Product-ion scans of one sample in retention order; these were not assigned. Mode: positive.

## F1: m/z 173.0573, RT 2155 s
67.0548	48
87.0282	33
91.0231	37
95.0858	46
96.0334	218
105.0386	560
109.1013	79
114.0438	69
118.0462	106
120.0046	29
129.0097	46
132.0034	50
132.0617	102
140.0591	86
141.0668	52
147.0326	35
154.0746	999
163.0273	31

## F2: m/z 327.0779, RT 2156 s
98.9844	262
147.0325	40
153.0696	78
173.0481	71
191.0587	160
193.0470	43
193.0545	96
209.0247	33
225.1269	33
233.0358	148
251.0462	51
267.1737	635
268.1770	69
287.0283	49
287.1161	34
305.0388	34
309.1003	55
327.0770	999

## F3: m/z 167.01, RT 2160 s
73.0653	29
84.9601	999
96.0335	29
96.0421	40
97.0499	45
102.0221	34
102.9704	270
105.0386	78
107.0857	33
110.0576	95
111.0206	30
120.9808	60
121.1011	67
124.0730	46
125.9861	131
143.9965	33
146.0859	267
147.0843	31

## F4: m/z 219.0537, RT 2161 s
56.9655	34
84.9965	45
103.0069	89
121.0172	23
129.0221	113
136.9308	28
147.0325	512
154.9413	70
165.0431	88
170.0408	25
172.9518	45
173.0482	356
175.0812	71
191.0586	999
192.0619	45
201.1634	40
209.0692	80
219.0536	235

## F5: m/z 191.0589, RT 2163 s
59.0499	226
73.0653	45
100.0246	59
105.0387	48
105.9631	183
108.9043	983
110.0088	388
119.0492	104
128.0191	643
145.1010	83
147.0327	74
149.0231	999
149.9305	901
149.9525	79
150.0264	156
173.0958	109
174.0548	52
191.0585	84

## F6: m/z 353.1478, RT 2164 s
147.0326	28
173.0482	132
191.0587	300
219.0535	999
220.0569	62
237.0640	53
307.1426	52

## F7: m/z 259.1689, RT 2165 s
103.0069	23
129.0222	47
147.0327	197
154.9415	51
165.0432	36
172.9521	40
173.0483	403
189.0908	77
191.0588	999
199.1115	52
209.0694	62
214.0748	20
219.0536	957
237.0642	42
241.1583	133
242.1616	22
259.1689	53

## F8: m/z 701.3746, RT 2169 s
86.0968	237
120.0808	123
212.1274	121
228.1012	129
230.1169	111
233.1642	184
264.1223	247
311.1743	999
312.1782	123
323.1743	126
339.1688	351
341.1846	825
342.1880	125
351.1692	160
359.1953	492
369.1795	194
377.2062	108
387.1902	103

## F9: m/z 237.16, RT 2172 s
95.0858	46
129.0221	53
147.0325	241
154.9413	138
160.9739	45
165.0432	44
172.9519	121
173.0482	358
191.0586	999
192.0620	70
195.1164	56
209.0692	64
209.0955	54
209.1322	50
219.0535	641
220.0571	51
222.1398	91
237.1632	447

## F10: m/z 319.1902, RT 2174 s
116.0707	31
157.0493	30
175.0749	34
187.0750	35
189.0906	822
190.0939	85
191.0586	31
203.1063	43
215.1062	43
231.1375	37
241.1219	50
241.1581	179
245.1531	41
249.1116	173
259.1687	999
260.1721	159
283.1686	138
301.1791	79

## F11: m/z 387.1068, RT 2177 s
135.0439	297
149.0594	50
163.0386	39
177.0543	205
191.0587	33
193.0493	24
205.0491	164
209.0441	184
223.0596	999
224.0628	97
253.0742	42
269.1892	21
271.0846	96
285.0750	49

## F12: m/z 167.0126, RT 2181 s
73.0654	28
84.9601	999
96.0335	40
96.0421	40
97.0500	46
100.0247	28
102.0221	31
102.9705	290
105.0387	107
110.0576	85
111.0207	28
120.9808	67
121.1012	32
124.0731	37
125.9862	128
143.9966	33
146.0860	223
147.0844	31

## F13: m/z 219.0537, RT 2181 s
56.9655	37
84.9966	44
103.0069	86
129.0222	107
136.9308	38
147.0325	515
154.9413	63
163.0275	21
165.0431	98
170.0405	23
172.9521	42
173.0482	362
175.0812	58
191.0587	999
192.0621	50
201.1633	49
209.0691	83
219.0536	234

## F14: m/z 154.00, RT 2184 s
73.0654	113
74.0687	117
82.0180	54
87.0283	31
89.0601	53
90.0634	69
91.0232	149
96.0335	250
105.0386	999
109.1013	35
113.9637	32
114.0438	158
118.0463	89
132.0618	40
136.1046	81
140.0591	49
145.0169	58
147.0325	99

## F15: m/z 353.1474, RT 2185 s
84.0813	28
101.0713	33
102.0916	26
147.0327	31
173.0483	140
191.0588	303
219.0536	999
220.0569	61
237.0641	52
307.1422	42

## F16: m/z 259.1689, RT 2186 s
103.0069	24
129.0222	43
147.0326	200
154.9414	55
165.0432	35
172.9520	47
173.0482	414
175.0812	24
189.0910	67
191.0587	999
199.1114	42
209.0693	59
214.0747	21
219.0535	950
237.0641	44
241.1582	105
259.1688	46

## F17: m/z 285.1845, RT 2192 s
160.9764	54
173.0595	283
175.0638	63
187.0751	135
191.0588	55
203.0588	223
203.1065	51
215.1065	414
216.1093	60
221.0692	54
225.1269	72
229.1221	237
243.1376	212
243.1740	80
257.1533	73
257.1896	214
267.1740	164
285.1844	999

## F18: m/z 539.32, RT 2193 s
69.0705	73
86.0969	994
87.1002	42
120.0807	474
166.0860	79
173.0480	50
191.0586	136
199.1801	96
219.0536	506
233.1643	999
234.1680	100
261.1592	211
269.1889	62
279.1696	97
341.1414	43
359.1515	101
405.1580	393
406.1611	83

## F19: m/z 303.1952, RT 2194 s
111.1169	93
173.0595	90
173.0959	224
175.0751	179
187.0751	107
203.1062	83
205.1220	110
215.1063	310
231.1376	135
233.1169	268
243.1739	524
244.1774	78
257.1531	102
267.1738	129
273.1843	121
285.1843	650
286.1878	123
303.1948	999

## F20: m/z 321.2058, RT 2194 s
173.0594	346
175.0750	295
187.0750	234
189.0906	123
203.1062	182
215.1062	581
229.1218	102
231.1375	213
233.1167	451
243.1375	159
243.1738	85
245.1530	94
257.1530	107
259.1687	129
273.1842	212
285.1842	999
286.1876	204
303.1947	145

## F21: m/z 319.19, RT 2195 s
116.0706	47
157.0493	43
189.0906	870
190.0939	90
191.0586	43
199.1114	37
203.1063	45
215.1062	51
231.1375	65
241.1220	51
241.1581	276
242.1614	43
249.1116	196
259.1687	999
260.1721	141
283.1687	166
301.1790	131
319.1898	40

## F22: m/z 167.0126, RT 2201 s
73.0654	28
84.9602	999
96.0336	43
96.0422	41
97.0500	45
100.0247	29
102.9705	290
105.0387	98
110.0577	83
111.0207	30
120.9809	66
121.1012	26
124.0731	38
125.9862	126
143.9966	30
146.0860	249
147.0844	30
149.0232	26

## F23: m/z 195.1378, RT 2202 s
71.9525	30
81.0704	60
89.0601	68
96.0335	68
105.0387	171
112.9786	23
118.0463	42
132.0618	58
135.1167	56
140.0592	51
154.0748	999
173.0483	35
177.1271	26
191.0588	72

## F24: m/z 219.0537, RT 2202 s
56.9655	35
84.9965	32
89.0600	23
103.0068	73
129.0222	94
136.9309	28
147.0325	494
154.9413	66
165.0431	95
170.0408	28
172.9518	46
173.0482	361
175.0813	66
191.0586	999
192.0620	53
201.1633	38
209.0692	89
219.0536	230

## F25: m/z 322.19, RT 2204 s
173.0593	326
175.0749	283
187.0749	200
189.0204	162
189.0905	139
191.0585	145
203.1062	196
207.0309	216
215.1062	645
216.1095	173
229.1219	117
231.1375	233
233.1167	426
243.1375	163
273.1841	224
285.1841	999
286.1875	413
303.1947	153

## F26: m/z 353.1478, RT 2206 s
125.0960	46
147.0326	29
173.0482	130
191.0587	300
219.0535	999
220.0569	63
237.0641	51
265.1945	22
283.2050	73
301.2155	53
307.1419	40

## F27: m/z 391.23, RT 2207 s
57.0706	28
71.0861	48
149.0231	787
150.0264	47
177.0879	999
178.0913	57
207.0984	311
208.1026	24
253.1402	41
283.1507	44

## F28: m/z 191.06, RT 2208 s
59.0499	221
73.0654	48
100.0246	54
105.0386	74
105.9632	146
108.9044	999
110.0089	338
119.0491	37
128.0191	566
145.1009	75
147.0326	57
149.0231	941
149.9305	884
149.9526	80
150.0264	156
173.0958	45
174.0549	46
191.0587	70

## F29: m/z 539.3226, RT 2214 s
69.0705	68
86.0969	999
87.1002	35
120.0808	449
166.0858	70
191.0586	27
199.1802	100
203.0758	37
219.0535	73
227.1747	26
233.1643	972
234.1679	101
261.1592	184
269.1891	29
279.1697	114
387.1471	27
405.1586	55
421.1887	27

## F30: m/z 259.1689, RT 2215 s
103.0069	24
129.0222	46
147.0326	185
154.9414	57
165.0432	31
172.9521	43
173.0482	406
189.0909	68
191.0587	999
199.1114	43
209.0693	60
214.0746	21
219.0536	941
237.0641	44
241.1583	106
259.1688	50

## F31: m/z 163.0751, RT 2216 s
56.9655	72
57.0706	201
73.0290	154
82.0143	666
83.0860	90
89.0601	455
100.0247	999
100.9913	68
105.0337	797
107.0705	82
117.0699	42
118.0350	70
119.0016	112
119.0542	47
123.0403	106
145.0170	76
145.0646	76
163.0751	493

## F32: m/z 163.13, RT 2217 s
56.9655	88
57.0706	200
73.0290	160
73.0654	45
82.0143	684
83.0860	88
89.0601	500
100.0247	999
100.9913	87
105.0337	917
106.0371	59
107.0705	88
118.0349	68
119.0016	153
119.0542	49
123.0404	122
145.0170	114
145.0646	81

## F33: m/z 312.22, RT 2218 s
84.0813	60
91.0546	999
102.0916	34
149.0231	431
154.0748	34
191.0588	43
271.0253	164
277.1906	24
294.2057	94

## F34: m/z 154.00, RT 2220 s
73.0654	135
74.0687	160
82.0180	113
87.0284	53
89.0601	61
90.0635	83
91.0232	252
96.0335	399
105.0387	999
113.9638	45
114.0438	115
118.0463	92
118.0944	41
132.0618	61
136.1047	109
140.0591	61
145.0170	69
147.0325	98

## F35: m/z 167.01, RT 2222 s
73.0654	36
84.0118	29
84.9602	999
93.9844	31
96.0422	48
97.0500	54
102.0222	43
102.9705	289
105.0387	64
110.0577	116
111.0207	36
120.9809	61
124.0731	51
125.9862	137
143.9966	37
146.0860	335
147.0500	29
147.0844	38

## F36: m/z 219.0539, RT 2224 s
56.9655	35
84.9966	37
89.0601	28
103.0069	93
129.0222	108
147.0327	523
154.9415	80
165.0432	109
170.0411	30
172.9519	51
173.0483	397
175.0813	72
177.0908	44
191.0588	999
192.0621	56
201.1636	26
209.0694	82
219.0538	230

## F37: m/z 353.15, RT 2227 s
101.0712	27
125.0961	37
147.0326	30
173.0483	134
191.0588	289
209.0693	20
219.0536	999
220.0569	61
237.0641	51
246.1930	30
265.1947	21
283.2051	60
301.2157	44
307.1422	44

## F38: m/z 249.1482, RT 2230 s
56.9656	33
67.0549	110
81.0704	57
109.1014	999
110.1047	77
118.0778	88
147.0327	34
150.0674	45
160.1246	41
161.0959	403
162.0992	42
173.0483	57
179.0903	69
179.1064	53
188.0956	37
191.0589	168
209.0250	52
231.1012	33

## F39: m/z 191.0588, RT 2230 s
59.0499	261
100.0246	56
101.0599	44
105.9631	131
108.9044	952
110.0088	385
119.0492	45
128.0191	593
135.1167	42
145.1009	58
147.0326	67
149.0231	999
149.9305	922
149.9524	77
150.0264	158
173.0958	52
174.0546	42
191.0587	76

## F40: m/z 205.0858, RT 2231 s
56.9656	77
57.0707	59
87.0445	54
100.9913	106
105.0218	29
109.1014	44
119.0017	151
121.0285	50
131.0189	33
145.0171	314
146.0204	37
149.0232	999
150.0266	57
163.0276	437
164.0309	48
176.0828	82
177.0789	175
187.0821	47

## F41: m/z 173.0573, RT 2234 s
67.0548	56
87.0282	30
91.0232	36
95.0859	39
96.0335	209
105.0387	590
109.1013	101
114.0438	90
118.0463	107
120.0047	42
129.0098	54
132.0034	54
132.0617	111
140.0591	86
141.0669	57
147.0326	39
154.0748	999
163.0275	29

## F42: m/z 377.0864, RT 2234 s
109.1013	48
177.0880	90
225.1636	94
259.0596	59
269.0439	62
269.1895	58
273.0752	999
274.0786	152
285.0387	43
301.0701	78
313.0337	64
317.0646	507
318.0678	76
331.0440	46
331.0802	507
332.0836	82
345.0598	77
363.0701	85

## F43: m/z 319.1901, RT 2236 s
81.0704	68
189.0906	828
190.0939	79
199.1113	75
203.1062	102
215.1062	503
216.1096	67
225.1633	156
241.1218	290
241.1581	309
242.1614	60
249.1116	194
259.1687	999
260.1721	160
283.1686	828
284.1720	153
301.1790	361
302.1827	57

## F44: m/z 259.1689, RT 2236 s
103.0069	24
129.0222	44
147.0326	203
154.9414	60
165.0432	36
172.9521	49
173.0483	409
189.0907	86
191.0587	999
199.1115	44
209.0693	65
214.0747	20
219.0536	955
237.0641	43
241.1583	89
259.1689	50

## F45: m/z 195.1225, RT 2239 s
71.9524	36
73.0653	25
81.0704	21
89.0601	89
96.0335	73
105.0386	174
112.9785	29
114.0438	21
118.0463	47
132.0617	53
133.0857	22
135.1166	23
140.0591	46
141.0669	28
154.0747	999
163.0750	23
173.0482	33
191.0586	81

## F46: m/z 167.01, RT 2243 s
73.0653	36
84.0118	26
84.9601	999
96.0335	27
96.0421	48
97.0499	51
102.0221	37
102.9705	270
105.0386	72
110.0576	97
111.0207	29
120.9808	60
124.0730	48
125.9861	133
143.9966	32
146.0859	282
147.0499	26
147.0843	38

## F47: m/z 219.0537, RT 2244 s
56.9655	29
84.9965	44
89.0600	30
103.0068	77
129.0221	110
136.9308	40
147.0325	473
154.9412	77
165.0430	89
172.9519	48
173.0481	368
173.1321	33
175.0811	65
177.0905	32
191.0586	999
192.0619	43
209.0690	98
219.0535	230

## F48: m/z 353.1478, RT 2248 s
147.0325	30
173.0482	132
191.0587	291
209.0693	20
219.0535	999
220.0569	62
237.0640	53
307.1419	43

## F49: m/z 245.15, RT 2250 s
157.1008	42
163.0273	33
173.0958	41
175.0811	34
185.0957	86
191.0587	63
198.1035	42
199.1116	38
199.1477	57
203.0589	40
203.0759	83
204.0630	41
204.0779	124
205.0732	102
212.1190	108
227.1424	999
228.1459	162
245.1530	77

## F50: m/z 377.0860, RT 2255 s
222.0519	23
257.0440	24
259.0597	62
269.0438	58
273.0751	999
274.0784	121
285.0388	46
301.0699	81
303.0493	24
313.0331	54
317.0646	482
318.0682	68
327.0490	33
331.0437	46
331.0800	454
332.0835	70
345.0594	74
363.0697	88

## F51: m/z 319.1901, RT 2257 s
95.0859	44
173.1322	95
187.1478	100
189.0907	385
199.1114	112
215.1063	146
215.1426	59
233.1532	216
241.1221	103
241.1581	999
242.1615	165
249.1116	86
259.1688	474
260.1722	77
283.1686	280
284.1721	57
301.1791	558
302.1825	107

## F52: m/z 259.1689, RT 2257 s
129.0222	39
147.0326	207
154.9414	67
165.0431	33
172.9520	52
173.0482	420
175.0812	25
189.0907	341
190.0940	37
191.0587	999
199.1114	82
200.0927	26
209.0693	57
219.0536	937
237.0641	40
241.1582	220
242.1616	38
259.1688	106

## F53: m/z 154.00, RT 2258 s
73.0653	120
74.0687	147
82.0179	46
89.0600	52
90.0634	75
91.0231	129
96.0334	270
105.0386	999
109.1012	35
114.0437	175
118.0462	88
118.0943	32
132.0617	52
136.1046	99
140.0591	58
141.0668	35
145.0169	64
147.0325	90

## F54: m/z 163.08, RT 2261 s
56.9655	41
57.0706	150
73.0290	96
73.0653	32
82.0143	625
83.0860	60
89.0601	381
100.0246	999
100.9912	32
105.0337	713
106.0371	37
107.0705	60
118.0350	68
119.0016	45
119.0540	33
123.0403	128
145.0169	65
145.0645	63

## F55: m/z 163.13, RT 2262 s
56.9655	72
57.0706	191
73.0290	131
82.0143	634
83.0860	92
89.0601	452
100.0247	999
100.9913	64
105.0337	877
106.0371	48
107.0705	70
117.0700	41
118.0350	61
119.0016	105
119.0542	40
123.0403	105
145.0170	93
145.0646	95

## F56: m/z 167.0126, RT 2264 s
73.0653	25
84.9601	999
96.0334	42
96.0421	31
97.0500	39
100.0246	25
102.0221	28
102.9705	260
105.0386	103
110.0576	72
111.0207	29
120.9808	62
124.0730	36
125.9862	132
143.9966	31
146.0859	211
147.0843	25
149.0230	25

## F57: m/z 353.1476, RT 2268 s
147.0324	31
173.0481	126
191.0585	299
205.0854	52
219.0534	999
220.0567	63
237.0639	49
257.1530	21
307.1418	39

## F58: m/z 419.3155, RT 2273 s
57.0706	195
71.0861	361
81.0704	37
85.1016	179
95.0859	42
108.0446	122
119.0491	183
119.0855	25
123.0804	30
137.0595	34
149.0231	999
150.0265	48
191.0587	45
227.1427	38
233.0692	29
241.1578	56
269.1894	87
379.1444	36

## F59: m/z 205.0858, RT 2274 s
56.9655	66
57.0706	84
87.0444	43
100.9912	75
105.0387	56
119.0016	122
145.0169	269
146.0201	30
149.0231	999
150.0264	58
159.1164	29
163.0274	330
164.0308	41
176.0822	61
177.0787	126
187.0821	35
191.0588	35
205.0848	35

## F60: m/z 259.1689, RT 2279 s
103.0069	20
129.0222	44
147.0326	200
154.9414	64
165.0431	35
172.9520	55
173.0482	412
177.9574	20
189.0907	100
191.0587	999
199.1114	46
200.0927	54
209.0693	62
214.0746	30
219.0536	971
237.0641	49
241.1583	115
259.1689	57

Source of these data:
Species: Aspergillus wentii
Acquired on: Q Exactive
Study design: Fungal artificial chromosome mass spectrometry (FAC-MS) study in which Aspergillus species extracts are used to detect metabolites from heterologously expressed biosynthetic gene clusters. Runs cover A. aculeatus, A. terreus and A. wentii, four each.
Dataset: FAC-MS A terreus
